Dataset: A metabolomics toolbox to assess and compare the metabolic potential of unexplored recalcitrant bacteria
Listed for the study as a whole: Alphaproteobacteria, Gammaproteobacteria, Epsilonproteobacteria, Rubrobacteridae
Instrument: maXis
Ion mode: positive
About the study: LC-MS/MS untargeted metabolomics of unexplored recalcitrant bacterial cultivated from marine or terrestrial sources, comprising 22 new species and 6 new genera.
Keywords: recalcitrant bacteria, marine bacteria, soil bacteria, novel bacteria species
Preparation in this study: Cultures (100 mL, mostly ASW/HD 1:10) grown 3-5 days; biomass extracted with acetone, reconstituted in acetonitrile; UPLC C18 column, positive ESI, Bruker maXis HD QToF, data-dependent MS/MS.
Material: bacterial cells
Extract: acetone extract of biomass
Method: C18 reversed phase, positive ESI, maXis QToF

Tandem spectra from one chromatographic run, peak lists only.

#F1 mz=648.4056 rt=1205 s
peaks:
  648.406: 100
  613.391: 1
  583.370: 1
  582.869: 3
  582.367: 4
  309.280: 3
  133.087: 1

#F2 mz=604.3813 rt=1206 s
peaks:
  604.379: 100
  538.841: 1
  538.339: 2
  310.281: 1
  309.279: 3
  133.087: 1

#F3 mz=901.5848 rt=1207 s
peaks:
  901.584: 100
  835.564: 4
  834.561: 13
  833.558: 27
  546.284: 4
  545.281: 15
  381.298: 3
  310.282: 2
  309.280: 9

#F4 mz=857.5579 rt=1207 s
peaks:
  857.558: 100
  791.533: 4
  790.534: 15
  789.532: 31
  362.927: 2
  310.282: 5
  309.279: 17
  226.952: 7
  133.086: 4
  90.977: 4

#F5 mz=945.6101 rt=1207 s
peaks:
  945.612: 100
  943.601: 7
  879.590: 6
  878.589: 25
  877.585: 42
  309.279: 10
  90.977: 4

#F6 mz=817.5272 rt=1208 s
peaks:
  817.527: 100
  815.544: 7
  747.513: 2
  226.951: 2

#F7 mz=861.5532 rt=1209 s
peaks:
  861.553: 100
  859.572: 12
  791.539: 5

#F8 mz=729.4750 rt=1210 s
peaks:
  729.475: 100
  727.495: 7

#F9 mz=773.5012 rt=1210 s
peaks:
  773.502: 100
  771.521: 12
  362.926: 2
  226.951: 5
  90.977: 3

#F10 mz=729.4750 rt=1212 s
peaks:
  729.475: 100
  727.495: 11

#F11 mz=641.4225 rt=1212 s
peaks:
  641.422: 100
  639.906: 1
  639.443: 1
  639.403: 1
  607.876: 2
  607.372: 3
  604.881: 1
  538.338: 1
  309.279: 1

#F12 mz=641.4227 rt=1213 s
peaks:
  641.423: 100
  639.909: 1
  639.403: 1
  607.875: 2
  607.372: 2
  605.386: 1
  538.339: 1
  309.278: 1
  215.129: 1

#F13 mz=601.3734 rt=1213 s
peaks:
  601.373: 100
  599.403: 2
  568.339: 1
  310.282: 1
  309.280: 4
  215.128: 1

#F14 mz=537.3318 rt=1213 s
peaks:
  537.331: 100
  535.334: 15
  310.283: 2
  309.279: 7
  215.129: 2
  87.044: 1

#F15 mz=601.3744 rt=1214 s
peaks:
  601.373: 100
  599.402: 3
  569.342: 1
  568.840: 1
  568.336: 1
  309.279: 3
  215.128: 1
  133.086: 1

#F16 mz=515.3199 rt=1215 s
peaks:
  515.319: 100
  513.321: 12
  310.283: 2
  309.279: 7
  215.128: 2
  89.059: 1

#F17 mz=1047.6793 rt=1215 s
peaks:
  1047.679: 100
  1045.662: 3
  981.606: 1
  860.578: 1
  859.575: 2
  837.444: 1
  766.426: 1
  765.423: 2
  309.280: 1

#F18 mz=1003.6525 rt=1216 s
peaks:
  1003.654: 100
  1001.635: 3
  816.548: 1
  815.546: 1
  721.398: 1
  309.280: 1

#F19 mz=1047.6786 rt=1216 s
peaks:
  1047.679: 100
  1045.664: 4
  982.612: 1
  981.610: 1
  860.579: 1
  859.574: 2
  837.444: 1
  767.433: 1
  766.426: 1
  765.422: 3

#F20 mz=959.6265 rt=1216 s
peaks:
  959.627: 100
  957.612: 3
  771.523: 1
  749.393: 1
  677.372: 1
  309.279: 1

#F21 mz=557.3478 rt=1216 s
peaks:
  557.347: 100
  555.376: 3
  524.310: 1
  310.282: 1
  309.279: 4
  215.128: 2
  133.086: 1

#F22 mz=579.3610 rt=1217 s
peaks:
  579.360: 100
  546.828: 1
  546.326: 2
  310.284: 1
  309.279: 4
  226.951: 1
  215.127: 1
  89.060: 1

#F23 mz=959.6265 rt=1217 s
peaks:
  959.627: 100
  957.612: 4
  771.518: 1
  749.391: 1
  677.370: 1

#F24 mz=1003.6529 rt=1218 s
peaks:
  1003.652: 100
  1001.636: 4
  937.582: 1
  815.548: 1
  722.399: 1
  721.396: 1

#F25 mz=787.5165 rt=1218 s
peaks:
  787.516: 100
  785.533: 1
  226.952: 1

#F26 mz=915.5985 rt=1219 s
peaks:
  915.599: 100
  913.584: 4
  633.346: 1

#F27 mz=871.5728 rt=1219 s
peaks:
  871.575: 100
  869.558: 3

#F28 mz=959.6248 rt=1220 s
peaks:
  959.627: 100
  957.611: 5
  893.554: 1
  771.519: 1
  749.396: 1
  677.371: 1
  362.927: 1
  226.951: 2
  90.977: 1

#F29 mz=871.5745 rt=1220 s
peaks:
  871.573: 100
  869.559: 4

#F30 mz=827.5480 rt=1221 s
peaks:
  827.548: 100
  825.532: 3
  309.281: 1
  226.952: 2
  90.977: 1

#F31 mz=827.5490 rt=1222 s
peaks:
  827.548: 100
  825.535: 3
  226.952: 1
  90.977: 2

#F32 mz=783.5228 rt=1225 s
peaks:
  783.522: 100
  781.506: 4
  226.950: 3
  90.976: 3

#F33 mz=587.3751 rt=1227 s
peaks:
  587.375: 100
  585.870: 2
  585.365: 2
  584.867: 2
  309.279: 2

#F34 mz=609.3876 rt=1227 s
peaks:
  609.388: 100
  607.885: 3
  607.381: 3
  606.878: 2
  309.278: 2

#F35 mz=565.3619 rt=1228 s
peaks:
  565.362: 100
  563.858: 1
  563.351: 1
  562.855: 1
  362.926: 3
  309.279: 3
  294.938: 2
  226.952: 14
  158.964: 1
  90.977: 5

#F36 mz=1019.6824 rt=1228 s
peaks:
  1019.683: 100
  1017.666: 16
  737.426: 2
  226.951: 1

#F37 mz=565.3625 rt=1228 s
peaks:
  565.363: 100
  563.855: 1
  563.350: 2
  562.858: 1
  362.926: 2
  309.279: 2
  294.938: 2
  226.951: 16
  158.965: 1
  90.977: 6

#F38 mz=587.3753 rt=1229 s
peaks:
  587.375: 100
  585.367: 2
  309.279: 2

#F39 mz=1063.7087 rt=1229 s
peaks:
  1063.709: 100
  1061.694: 32
  903.600: 2
  853.473: 1
  781.455: 4
  226.952: 1

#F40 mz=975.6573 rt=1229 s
peaks:
  975.658: 100
  973.642: 14
  909.605: 1
  694.406: 1
  693.403: 1
  430.914: 1
  362.926: 1
  226.953: 1
  158.964: 1
  90.977: 3
